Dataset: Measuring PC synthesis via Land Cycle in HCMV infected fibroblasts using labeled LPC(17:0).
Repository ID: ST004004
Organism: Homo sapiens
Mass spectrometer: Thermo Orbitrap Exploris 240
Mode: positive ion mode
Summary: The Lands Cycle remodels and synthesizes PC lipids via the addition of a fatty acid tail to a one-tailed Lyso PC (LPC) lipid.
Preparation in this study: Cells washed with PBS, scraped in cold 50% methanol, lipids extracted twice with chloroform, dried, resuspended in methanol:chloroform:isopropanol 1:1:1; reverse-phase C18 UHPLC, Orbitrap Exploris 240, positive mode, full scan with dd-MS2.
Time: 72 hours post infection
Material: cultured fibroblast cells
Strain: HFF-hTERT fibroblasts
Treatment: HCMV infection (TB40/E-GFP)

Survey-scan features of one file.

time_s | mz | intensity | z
501 | 792.589 | 2.8e5 | -
501 | 797.587 | 2.5e5 | -
501 | 727.643 | 2.0e5 | -
501 | 1075.872 | 1.8e5 | -
501 | 619.470 | 1.7e5 | 1
501 | 562.410 | 1.5e5 | -
501 | 644.597 | 1.5e5 | -
501 | 572.488 | 1.4e5 | -
501 | 626.587 | 1.4e5 | -
501 | 339.345 | 1.3e5 | -
501 | 504.309 | 1.2e5 | -
501 | 763.532 | 1.1e5 | -
501 | 521.367 | 1.1e5 | -
501 | 856.619 | 1.1e5 | -
501 | 890.663 | 1.1e5 | -
501 | 311.258 | 1.1e5 | -
502 | 632.598 | 3.3e5 | 1
502 | 854.626 | 1.3e5 | -
502 | 728.558 | 1.0e5 | -
503 | 786.682 | 9.3e5 | -
503 | 887.802 | 1.4e5 | -
503 | 1012.684 | 1.0e5 | -
503 | 636.557 | 4.3e5 | 1
503 | 640.605 | 2.6e5 | -
504 | 635.465 | 4.1e5 | 1
504 | 641.512 | 3.2e5 | 1
504 | 601.521 | 2.1e5 | 1
504 | 1022.747 | 2.0e5 | 1
504 | 654.578 | 1.5e5 | -
504 | 687.478 | 1.5e5 | -
504 | 887.574 | 1.5e5 | 1
504 | 490.293 | 1.1e5 | -
504 | 864.589 | 6.6e5 | 1
504 | 594.582 | 4.5e5 | 1
504 | 766.574 | 4.5e5 | 1
504 | 693.565 | 4.3e5 | 1
504 | 641.546 | 3.9e5 | -
504 | 688.609 | 3.3e5 | 1
504 | 636.592 | 3.2e5 | 1
504 | 1000.767 | 3.0e5 | 1
504 | 772.702 | 2.5e5 | 1
504 | 653.571 | 2.3e5 | -
504 | 616.564 | 2.1e5 | 1
504 | 1215.993 | 1.9e5 | 1
504 | 695.703 | 1.8e5 | -
504 | 696.614 | 1.7e5 | -
504 | 858.682 | 1.6e5 | -
504 | 727.547 | 1.2e5 | -
504 | 498.400 | 9.3e4 | -
505 | 840.588 | 9.9e5 | 1
505 | 576.572 | 7.0e5 | 1
505 | 776.644 | 3.9e5 | -
505 | 702.543 | 3.6e5 | 1
505 | 597.509 | 2.6e5 | -
505 | 842.626 | 1.6e5 | -
506 | 744.590 | 1.2e6 | 1
506 | 866.663 | 5.2e5 | 1
506 | 902.604 | 4.3e5 | 1
506 | 862.570 | 3.8e5 | 1
506 | 886.570 | 2.7e5 | -
506 | 988.685 | 1.5e5 | 1
506 | 924.585 | 1.3e5 | -
506 | 672.557 | 1.2e5 | -
506 | 812.698 | 1.2e6 | -
506 | 629.512 | 1.1e6 | 1
506 | 629.588 | 7.5e5 | 1
506 | 589.519 | 6.1e5 | 1
506 | 634.543 | 4.0e5 | 1
506 | 618.618 | 2.0e5 | -
506 | 864.673 | 2.0e5 | -
506 | 594.550 | 2.0e5 | -
506 | 666.603 | 1.2e5 | 1
506 | 344.321 | 1.0e5 | -
507 | 647.522 | 9.4e5 | 1
507 | 780.671 | 8.5e5 | 1
507 | 712.645 | 8.2e5 | 1
507 | 839.701 | 7.3e5 | 1
507 | 899.802 | 7.1e5 | 1
507 | 481.425 | 4.8e5 | 1
507 | 713.681 | 4.3e5 | 1
507 | 882.635 | 3.1e5 | 1
507 | 675.665 | 2.1e5 | -
507 | 629.555 | 1.9e5 | -
507 | 591.570 | 1.8e5 | -
507 | 818.626 | 1.8e5 | -
507 | 752.658 | 1.7e5 | -
507 | 477.441 | 1.6e5 | -
507 | 888.651 | 1.6e5 | -
507 | 480.308 | 1.5e5 | -
507 | 619.622 | 1.5e5 | -
507 | 885.786 | 1.5e5 | -
507 | 596.528 | 1.5e5 | -
507 | 466.293 | 1.4e5 | -
507 | 663.495 | 1.2e5 | -
507 | 560.479 | 1.1e5 | -
507 | 607.529 | 1.1e5 | -
508 | 522.524 | 3.9e5 | 1
508 | 556.533 | 1.7e5 | -
508 | 669.578 | 1.6e5 | -
508 | 610.577 | 1.5e5 | -
508 | 635.503 | 1.5e5 | -
508 | 836.638 | 1.3e5 | -
508 | 1187.998 | 9.5e4 | -
508 | 313.274 | 9.5e5 | 1
508 | 524.540 | 3.6e5 | 1
508 | 811.666 | 3.5e5 | -
508 | 822.600 | 2.0e5 | 1
508 | 1198.019 | 9.3e4 | -
509 | 602.587 | 1.0e6 | 1
509 | 620.598 | 8.7e5 | 1
509 | 628.587 | 5.3e5 | -
509 | 1160.003 | 4.3e5 | 1
509 | 721.718 | 2.7e5 | 1
509 | 653.512 | 1.7e5 | -
509 | 653.588 | 1.4e5 | -
509 | 861.681 | 1.1e5 | -
509 | 572.488 | 9.8e4 | -
509 | 656.619 | 7.5e5 | 1
509 | 648.556 | 3.4e5 | 1
509 | 607.470 | 3.2e5 | 1
509 | 569.514 | 2.5e5 | -
509 | 855.666 | 2.3e5 | 1
509 | 732.650 | 2.0e5 | 1
509 | 818.709 | 2.0e5 | -
509 | 659.483 | 1.4e5 | -
509 | 660.488 | 1.1e5 | -
509 | 890.688 | 9.8e4 | -
509 | 678.639 | 9.6e4 | -
510 | 806.688 | 3.4e5 | 1
510 | 652.672 | 3.4e5 | 1
510 | 866.605 | 2.8e5 | 1
510 | 976.767 | 1.9e5 | 1
510 | 1152.833 | 1.2e5 | -
510 | 1174.817 | 1.1e5 | -
510 | 806.605 | 9.4e4 | -
510 | 420.319 | 9.3e4 | -
511 | 925.818 | 3.6e5 | 1
511 | 1153.838 | 1.4e5 | -
511 | 998.749 | 1.3e5 | -
511 | 888.587 | 9.3e4 | -
511 | 837.682 | 1.1e6 | 1
511 | 854.663 | 3.8e5 | -
511 | 812.652 | 2.3e5 | -
511 | 804.589 | 2.1e5 | 1
511 | 905.670 | 2.0e5 | 1
511 | 914.605 | 1.5e5 | -
511 | 848.652 | 1.2e5 | -
511 | 565.648 | 1.2e5 | -
511 | 885.637 | 1.0e5 | -
511 | 537.535 | 9.5e4 | -
512 | 823.665 | 1.1e6 | 1
512 | 800.652 | 6.2e5 | -
512 | 782.606 | 5.7e5 | 1
512 | 763.729 | 4.9e5 | 1
512 | 756.635 | 2.7e5 | 1
512 | 684.590 | 2.1e5 | 1
512 | 891.654 | 1.8e5 | -
512 | 564.644 | 1.7e5 | -
513 | 792.590 | 2.6e5 | 1
513 | 646.543 | 1.3e5 | -
513 | 781.575 | 1.2e5 | -
513 | 380.352 | 1.2e5 | -
513 | 856.642 | 1.2e5 | -
513 | 725.682 | 1.2e5 | -
513 | 622.614 | 7.2e5 | 1
513 | 641.588 | 2.4e5 | -
513 | 638.517 | 2.0e5 | 1
513 | 674.572 | 1.1e5 | -
513 | 912.586 | 1.1e5 | -
513 | 908.648 | 1.0e5 | -
513 | 840.731 | 1.0e5 | -
514 | 332.321 | 6.5e5 | 1
514 | 849.681 | 6.2e5 | 1
514 | 654.603 | 6.1e5 | 1
514 | 687.666 | 5.9e5 | 1
514 | 740.657 | 5.9e5 | 1
514 | 330.305 | 5.4e5 | 1
514 | 339.289 | 4.8e5 | 1
514 | 745.689 | 3.8e5 | 1
514 | 595.530 | 3.4e5 | 1
514 | 754.672 | 3.0e5 | 1
514 | 890.604 | 2.9e5 | 1
514 | 859.695 | 2.7e5 | 1
514 | 668.619 | 2.6e5 | 1
514 | 720.651 | 2.6e5 | 1
514 | 328.293 | 2.5e5 | -
514 | 1164.834 | 2.4e5 | 1
514 | 661.519 | 2.3e5 | 1
514 | 759.705 | 2.2e5 | -
514 | 661.594 | 1.9e5 | -
514 | 700.674 | 1.6e5 | -
514 | 673.647 | 1.3e5 | -
514 | 621.537 | 1.2e5 | -
514 | 639.567 | 1.2e5 | -
514 | 864.645 | 1.1e5 | 1
514 | 1026.699 | 1.0e5 | -
514 | 642.517 | 9.8e4 | -
514 | 733.593 | 9.2e4 | -
514 | 682.635 | 9.3e5 | 1
514 | 325.274 | 6.6e5 | 1
514 | 659.634 | 3.2e5 | 1
514 | 633.486 | 3.0e5 | 1
514 | 1217.065 | 2.6e5 | 1
514 | 1212.033 | 2.2e5 | 1
514 | 656.562 | 1.8e5 | -
514 | 616.582 | 1.7e5 | -
514 | 988.767 | 1.4e5 | 1
514 | 666.550 | 1.3e5 | -
514 | 799.670 | 1.2e5 | -
514 | 1010.748 | 1.1e5 | -
514 | 477.943 | 1.1e5 | -
514 | 917.669 | 9.9e4 | -
515 | 1186.816 | 1.6e5 | 1
515 | 739.661 | 1.4e5 | -
515 | 478.951 | 1.3e5 | -
515 | 685.499 | 1.2e5 | -
515 | 1002.701 | 9.4e4 | -
516 | 668.596 | 1.1e6 | 1
516 | 747.734 | 8.0e5 | 1
516 | 901.817 | 2.1e5 | -
516 | 773.731 | 2.1e5 | 1
516 | 672.607 | 1.9e5 | 1
516 | 562.519 | 1.1e5 | -
516 | 808.620 | 9.6e4 | -
516 | 575.501 | 9.4e4 | -
516 | 733.718 | 1.6e5 | 1
516 | 694.593 | 9.7e4 | -
516 | 638.644 | 9.3e4 | -
517 | 900.586 | 1.1e5 | 1
518 | 878.605 | 3.1e5 | 1
518 | 758.606 | 8.5e5 | 1
518 | 854.603 | 4.5e5 | 1
518 | 780.589 | 3.0e5 | 1
518 | 478.449 | 1.4e5 | 1
518 | 827.634 | 1.1e5 | -
518 | 802.570 | 1.1e5 | -
519 | 848.696 | 7.0e5 | -
519 | 590.587 | 5.8e5 | 1
519 | 826.714 | 5.5e5 | -
519 | 608.598 | 3.7e5 | 1
519 | 876.586 | 2.4e5 | 1
519 | 764.638 | 1.8e5 | -
519 | 630.579 | 1.7e5 | -
519 | 666.640 | 1.7e5 | 1
519 | 709.718 | 1.4e5 | -
519 | 724.528 | 9.2e4 | -
519 | 710.717 | 1.3e5 | -
520 | 794.687 | 1.1e6 | 1
520 | 632.634 | 3.1e5 | 1
520 | 878.687 | 2.5e5 | 1
520 | 727.696 | 2.3e5 | 1
520 | 902.667 | 2.0e5 | 1
520 | 899.802 | 1.9e5 | 1
520 | 782.650 | 1.9e5 | 1
520 | 648.558 | 1.9e5 | -
520 | 523.509 | 1.5e5 | -
520 | 850.661 | 1.5e5 | 1
520 | 686.573 | 1.4e5 | 1
520 | 766.674 | 1.4e5 | -
520 | 563.501 | 1.4e5 | -
520 | 680.619 | 1.4e5 | 1
520 | 896.649 | 1.3e5 | 1
520 | 608.566 | 1.1e5 | -
520 | 856.706 | 1.0e5 | -
520 | 866.744 | 9.0e4 | -
521 | 722.666 | 1.2e6 | 1
521 | 913.818 | 9.6e5 | 1
521 | 643.527 | 9.4e5 | 1
521 | 788.652 | 4.3e5 | 1
521 | 708.650 | 2.0e5 | -
521 | 650.645 | 1.2e5 | -
521 | 605.587 | 8.2e5 | 1
521 | 610.543 | 5.7e5 | 1
521 | 689.682 | 5.6e5 | 1
521 | 643.604 | 4.6e5 | 1
521 | 621.485 | 1.8e5 | 1
521 | 826.686 | 1.2e5 | -
521 | 659.501 | 1.0e5 | -
522 | 327.289 | 8.8e5 | -
522 | 313.274 | 7.3e5 | 1
522 | 656.598 | 6.8e5 | 1
522 | 735.734 | 6.5e5 | 1
522 | 698.255 | 6.4e5 | -
522 | 603.535 | 6.4e5 | 1
522 | 670.634 | 4.8e5 | 1
522 | 699.256 | 4.7e5 | 1
522 | 570.550 | 4.1e5 | 1
522 | 642.602 | 3.2e5 | -
522 | 583.530 | 1.8e5 | -
522 | 649.518 | 1.5e5 | -
522 | 318.305 | 1.5e5 | -
522 | 692.655 | 1.3e5 | -
522 | 1188.034 | 1.2e5 | -
522 | 721.719 | 1.2e5 | -
523 | 520.509 | 7.2e5 | 1
523 | 730.614 | 4.4e5 | 1
523 | 728.657 | 3.3e5 | 1
523 | 615.580 | 1.7e5 | -
523 | 761.731 | 1.5e5 | -
523 | 742.671 | 1.3e5 | -
523 | 310.310 | 1.1e5 | -
523 | 673.499 | 1.1e5 | -
523 | 939.835 | 9.5e4 | -
523 | 860.697 | 6.5e5 | 1
523 | 838.714 | 6.4e5 | 1
523 | 680.703 | 4.6e5 | 1
523 | 825.683 | 3.7e5 | -
523 | 652.672 | 1.7e5 | 1
523 | 721.596 | 1.7e5 | -
523 | 660.612 | 1.3e5 | 1
523 | 656.619 | 1.2e5 | -
523 | 716.641 | 1.0e5 | -
523 | 666.687 | 9.7e4 | -
523 | 735.572 | 9.1e4 | -
524 | 662.572 | 5.8e5 | 1
524 | 667.527 | 3.0e5 | 1
524 | 784.622 | 3.0e5 | 1
524 | 746.666 | 2.9e5 | 1
524 | 732.649 | 1.0e5 | -
524 | 651.553 | 9.8e4 | -
524 | 674.504 | 9.2e4 | -
524 | 813.684 | 5.7e5 | 1
524 | 830.665 | 3.7e5 | 1
524 | 851.699 | 3.4e5 | -
524 | 868.679 | 3.4e5 | 1
524 | 905.670 | 3.0e5 | 1
524 | 892.618 | 2.5e5 | 1
524 | 730.692 | 2.0e5 | 1
524 | 806.604 | 1.0e5 | -
525 | 914.601 | 1.0e5 | -
526 | 548.504 | 2.1e5 | 1
526 | 852.703 | 1.2e5 | -
526 | 672.629 | 9.0e4 | -
527 | 589.517 | 2.9e5 | 1
527 | 655.527 | 2.2e5 | 1
527 | 549.524 | 2.2e5 | 1
527 | 567.535 | 2.1e5 | -
527 | 668.655 | 1.9e5 | -
527 | 863.696 | 1.8e5 | -
527 | 655.603 | 1.1e5 | -
527 | 489.465 | 1.1e5 | -
528 | 841.716 | 1.2e6 | 1
528 | 610.613 | 5.5e5 | 1
528 | 650.572 | 4.3e5 | 1
528 | 668.619 | 3.2e5 | 1
528 | 332.321 | 3.1e5 | 1
528 | 734.666 | 2.7e5 | 1
528 | 344.321 | 2.6e5 | -
528 | 701.682 | 2.2e5 | 1
528 | 759.705 | 1.9e5 | -
528 | 673.651 | 1.8e5 | 1
528 | 768.689 | 1.5e5 | 1
528 | 706.613 | 1.5e5 | 1
528 | 592.603 | 1.2e5 | -
528 | 1002.781 | 9.6e4 | -
528 | 596.566 | 6.7e5 | 1
528 | 339.289 | 4.5e5 | 1
528 | 696.650 | 4.1e5 | 1
528 | 754.672 | 2.3e5 | 1
528 | 826.668 | 1.9e5 | 1
528 | 609.545 | 1.6e5 | -
528 | 647.501 | 1.6e5 | 1
528 | 642.616 | 1.4e5 | -
528 | 915.834 | 1.4e5 | 1
528 | 675.534 | 1.3e5 | -
528 | 522.525 | 1.0e5 | -
528 | 630.597 | 9.8e4 | -
528 | 682.635 | 9.6e4 | -
529 | 814.714 | 1.1e6 | -
529 | 836.696 | 1.0e6 | -
529 | 660.632 | 1.6e5 | 1
529 | 688.588 | 1.1e5 | 1
530 | 654.640 | 1.2e5 | -
530 | 922.660 | 1.1e5 | -
530 | 856.679 | 3.5e5 | -
530 | 676.588 | 1.0e5 | -
530 | 864.701 | 9.9e4 | -
530 | 824.614 | 9.6e4 | -
531 | 862.714 | 2.2e5 | -
531 | 618.618 | 2.0e5 | 1
531 | 638.609 | 1.4e5 | -
531 | 738.544 | 1.3e5 | -
531 | 669.658 | 9.7e4 | -
531 | 568.538 | 1.0e5 | -
532 | 721.596 | 1.0e6 | 1
532 | 716.640 | 7.5e5 | 1
532 | 800.734 | 4.8e5 | 1
532 | 681.603 | 3.9e5 | 1
532 | 658.610 | 3.3e5 | 1
532 | 772.621 | 3.2e5 | 1
532 | 737.750 | 2.4e5 | 1
532 | 868.620 | 2.3e5 | 1
532 | 840.729 | 1.0e5 | -
532 | 786.719 | 9.7e4 | -
533 | 723.734 | 1.0e6 | 1
533 | 640.624 | 5.2e5 | -
533 | 828.649 | 3.4e5 | 1
533 | 808.703 | 3.4e5 | 1
533 | 927.834 | 2.9e5 | 1
533 | 857.682 | 2.4e5 | -
